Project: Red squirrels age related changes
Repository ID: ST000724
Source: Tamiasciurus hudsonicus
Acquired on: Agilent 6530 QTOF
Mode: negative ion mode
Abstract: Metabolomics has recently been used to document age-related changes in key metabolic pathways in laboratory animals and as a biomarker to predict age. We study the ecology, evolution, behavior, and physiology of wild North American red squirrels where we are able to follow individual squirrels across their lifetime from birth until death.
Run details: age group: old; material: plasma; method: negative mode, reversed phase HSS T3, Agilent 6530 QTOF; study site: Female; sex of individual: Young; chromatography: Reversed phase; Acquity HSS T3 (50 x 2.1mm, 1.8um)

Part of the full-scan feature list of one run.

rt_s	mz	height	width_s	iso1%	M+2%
1220	637.359	7.1e3	5	43	-
1220	215.165	3.5e3	5	16	-
1220	679.364	2.5e3	6	41	-
1221	283.190	2.9e3	5	18	-
1221	401.231	1.5e3	4	30	-
1222	497.277	2.1e3	7	-	-
1223	381.226	6.1e3	5	25	-
1223	447.260	3.5e3	5	26	-
1223	195.139	2.9e3	5	16	-
1223	397.224	2.0e3	5	33	-
1223	440.103	1.6e3	4	-	-
1223	473.290	1.3e3	7	-	-
1224	349.216	5.9e3	5	26	39
1224	371.197	2.8e3	5	-	-
1224	438.104	1.9e3	4	-	-
1224	402.129	1.6e3	4	44	42
1224	449.218	1.4e3	5	-	-
1225	385.221	3.2e3	5	27	-
1225	609.363	1.7e3	15	-	-
1225	293.173	1.5e3	5	-	-
1225	255.197	1.3e3	5	-	-
1226	257.131	4.4e3	5	13	37
1226	471.253	1.3e3	10	-	-
1228	419.243	3.4e3	4	28	-
1228	315.196	2.8e3	6	25	-
1229	351.208	1.2e3	3	-	-
1230	129.936	1.5e3	88	-	-
1230	511.284	4.4e3	5	26	31
1230	543.295	2.3e3	5	34	-
1230	521.310	2.0e3	4	29	-
1230	379.248	1.2e3	7	-	-
1231	809.433	1.3e3	5	63	-
1232	485.259	2.1e3	19	34	-
1232	465.212	1.9e3	3	-	-
1232	612.318	1.4e3	4	41	-
1232	398.226	4.1e3	5	-	-
1232	619.333	1.5e3	7	48	-
1233	255.820	1.7e3	5	-	-
1233	370.202	1.5e3	5	-	-
1233	627.377	2.1e3	5	34	-
